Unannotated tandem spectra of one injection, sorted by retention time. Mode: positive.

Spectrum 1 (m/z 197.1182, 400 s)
129.067 6; 133.007 4; 141.025 3; 152.019 3; 152.067 5; 153.069 3; 154.075 14; 155.083 21; 156.085 14; 165.073 6; 166.076 8; 167.081 9; 168.074 4; 170.094 5; 180.079 5; 181.088 25; 182.094 53; 183.095 11; 193.983 4; 195.101 5; 197.117 100

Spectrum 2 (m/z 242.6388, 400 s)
128.045 3; 131.048 6; 132.056 5; 132.079 3; 154.073 4; 155.086 5; 156.042 5; 158.058 4; 166.083 7; 168.090 3; 178.090 3; 181.087 9; 182.096 9; 183.102 100; 184.106 12; 188.073 6; 189.068 6; 195.103 5; 196.110 9; 197.118 51; 198.124 9; 232.094 3

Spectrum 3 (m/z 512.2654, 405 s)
183.082 5; 184.087 26; 185.089 7; 197.119 7; 210.093 3; 211.095 8; 211.135 5; 224.107 12; 225.113 100; 226.118 14; 510.325 2

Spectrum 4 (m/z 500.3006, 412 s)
146.979 3; 161.022 2; 161.134 2; 196.111 13; 197.118 100; 198.122 19; 199.132 3; 212.132 4; 231.080 2; 282.985 2; 302.099 2; 324.906 2; 406.745 3; 437.188 2; 443.249 7

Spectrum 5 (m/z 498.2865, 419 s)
196.112 10; 197.118 100; 198.121 17; 211.136 4; 225.149 9

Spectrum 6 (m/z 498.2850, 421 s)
196.112 9; 197.118 87; 198.122 11; 210.128 8; 211.134 100; 212.137 17; 213.141 2; 225.149 3; 483.254 2; 498.285 24

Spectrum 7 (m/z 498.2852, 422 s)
196.111 4; 197.118 48; 198.122 7; 210.127 6; 211.134 100; 212.137 17; 483.263 2; 498.285 34

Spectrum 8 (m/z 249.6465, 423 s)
146.061 4; 177.077 4; 182.096 4; 183.104 3; 196.111 10; 197.118 100; 198.122 18; 211.134 12; 212.140 3

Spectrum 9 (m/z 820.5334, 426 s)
211.134 6; 323.256 2; 519.261 11; 520.267 100; 521.271 33; 522.274 5

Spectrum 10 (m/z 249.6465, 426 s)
146.059 5; 155.083 2; 177.078 4; 182.097 4; 183.105 2; 196.111 15; 197.118 100; 198.123 13; 211.134 12; 212.140 3

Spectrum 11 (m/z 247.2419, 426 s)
146.060 2; 177.078 4; 181.088 3; 182.095 4; 183.104 4; 196.111 19; 197.118 100; 198.123 11; 211.133 11; 212.137 4

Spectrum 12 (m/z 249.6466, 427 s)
146.060 3; 177.079 3; 182.095 6; 183.105 3; 195.102 2; 196.112 17; 197.118 100; 198.121 12; 211.134 11; 212.142 4

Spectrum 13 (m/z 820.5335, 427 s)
211.133 13; 212.137 2; 498.287 7; 499.288 2; 519.262 17; 520.267 100; 521.270 35; 522.273 6

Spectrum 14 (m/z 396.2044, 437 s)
116.985 22; 145.015 32; 170.995 28; 171.028 23; 173.010 61; 174.990 36; 175.024 24; 177.006 47; 187.026 53; 189.008 88; 191.000 26; 191.020 27; 201.041 49; 203.024 34; 215.057 100; 217.052 40; 284.091 69; 286.091 33; 289.097 22; 298.107 31; 371.187 66; 373.224 24

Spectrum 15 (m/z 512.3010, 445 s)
196.112 4; 197.118 33; 198.122 4; 210.128 7; 211.134 100; 212.137 17; 239.165 6; 512.302 26

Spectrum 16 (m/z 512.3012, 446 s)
196.112 5; 197.118 32; 198.121 5; 210.128 10; 211.134 100; 212.138 15; 239.166 5; 512.302 24

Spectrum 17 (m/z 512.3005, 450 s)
104.108 13; 124.999 5; 169.055 4; 184.076 10; 186.071 3; 191.092 3; 196.113 6; 197.119 25; 198.119 5; 200.012 3; 210.128 9; 211.070 3; 211.135 100; 212.138 12; 261.085 3; 315.093 3; 341.305 3; 450.675 3; 479.268 3; 497.282 5; 510.411 6; 512.300 24

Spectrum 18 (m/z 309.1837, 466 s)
83.087 3; 108.090 4; 168.092 4; 183.123 3; 185.133 4; 195.105 4; 196.111 35; 197.118 86; 198.123 18; 199.125 4; 200.861 4; 210.127 15; 211.133 100; 212.138 26; 213.141 6; 218.867 4; 249.106 4; 250.111 5; 264.130 8; 265.134 67; 266.137 20; 277.099 5

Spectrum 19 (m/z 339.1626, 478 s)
131.000 37; 140.983 40; 149.010 41; 154.999 30; 156.979 22; 157.015 53; 158.992 21; 163.004 26; 165.021 23; 169.020 24; 170.995 52; 171.030 23; 172.991 30; 174.989 61; 176.985 24; 183.035 25; 185.009 33; 189.006 100; 191.001 49; 203.021 35; 337.208 59; 337.270 45

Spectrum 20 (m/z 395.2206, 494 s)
116.979 23; 134.995 18; 143.001 18; 148.966 21; 157.016 25; 158.995 26; 167.038 20; 170.995 53; 173.010 36; 174.990 100; 176.985 34; 177.005 33; 181.052 26; 185.014 32; 185.048 18; 189.007 88; 191.007 27; 195.067 27; 199.024 27; 203.022 26; 217.037 20; 367.198 33

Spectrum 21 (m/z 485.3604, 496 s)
101.060 5; 137.058 5; 143.005 6; 147.115 6; 187.039 12; 196.115 7; 197.121 14; 201.856 4; 203.183 5; 211.077 6; 222.921 4; 228.232 5; 234.084 5; 255.235 7; 315.158 5; 319.109 5; 320.799 6; 365.145 5; 367.304 7; 470.319 7; 483.323 5; 485.359 100

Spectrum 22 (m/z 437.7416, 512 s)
210.129 6; 211.135 100; 212.138 13; 235.097 53; 236.101 7; 237.112 3; 380.155 3

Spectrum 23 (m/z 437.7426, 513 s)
83.090 3; 195.087 2; 197.121 3; 210.129 15; 211.134 100; 212.137 17; 234.094 4; 235.098 58; 236.098 6; 244.011 2; 261.896 3; 344.732 2; 380.156 5; 412.175 2

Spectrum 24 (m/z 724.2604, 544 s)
415.113 3; 627.166 3; 629.171 2; 667.198 8; 669.204 3; 683.233 100; 684.239 33; 685.232 50; 686.233 8; 702.237 2

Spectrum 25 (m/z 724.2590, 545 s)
111.042 4; 133.102 4; 195.039 4; 196.077 4; 241.189 3; 277.956 3; 291.308 4; 322.781 3; 359.043 3; 375.224 3; 407.044 3; 410.680 3; 417.109 4; 454.120 3; 560.657 3; 627.183 3; 667.201 7; 668.195 6; 683.235 100; 684.236 37; 685.232 59; 686.237 11

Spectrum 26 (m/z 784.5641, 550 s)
112.037 29; 115.075 39; 117.088 37; 133.071 29; 173.078 31; 175.132 41; 184.073 28; 195.120 28; 233.183 48; 290.161 29; 291.833 28; 331.204 48; 390.252 34; 447.296 100; 505.334 72; 563.388 89; 564.390 41; 621.413 74; 643.296 29; 679.466 64; 737.541 31; 738.515 52

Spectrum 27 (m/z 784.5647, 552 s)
136.014 31; 157.115 69; 175.134 48; 212.132 31; 283.156 34; 334.171 31; 389.256 96; 390.259 42; 409.973 41; 431.291 38; 447.295 49; 448.304 45; 489.348 37; 503.329 33; 505.348 51; 511.615 32; 563.380 82; 621.412 36; 622.423 49; 637.818 35; 679.450 49; 737.509 100

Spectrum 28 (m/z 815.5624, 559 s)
115.082 4; 117.089 5; 175.132 6; 233.173 5; 284.817 4; 331.207 6; 389.250 6; 447.296 6; 504.312 4; 505.334 14; 506.341 8; 523.671 4; 562.355 3; 563.382 10; 621.416 11; 622.416 4; 678.468 4; 679.449 5; 737.498 8; 795.539 10; 796.438 4; 815.560 100

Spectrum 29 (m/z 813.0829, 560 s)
115.077 75; 117.090 100; 173.124 32; 175.134 84; 186.124 40; 233.174 45; 331.210 28; 369.793 30; 387.240 38; 407.305 30; 445.282 55; 447.297 92; 505.337 85; 563.376 94; 564.371 38; 621.415 83; 677.463 28; 679.462 84; 737.510 49; 738.498 83; 795.557 42; 796.559 48

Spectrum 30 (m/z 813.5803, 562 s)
108.087 22; 115.073 16; 117.093 29; 157.122 16; 177.120 19; 233.174 28; 244.169 22; 307.014 15; 313.201 23; 384.754 15; 389.250 100; 390.253 19; 447.292 56; 505.333 40; 506.343 31; 507.342 17; 543.253 16; 563.370 62; 621.418 34; 622.432 23; 679.469 18; 737.504 20

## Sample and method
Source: Mus musculus
MS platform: impact
This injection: material: caecum tissue; method: C18 RP-UHPLC, Bruker Maxis Impact, positive ESI; extract: methanol-water (1:1); health: healthy
Project: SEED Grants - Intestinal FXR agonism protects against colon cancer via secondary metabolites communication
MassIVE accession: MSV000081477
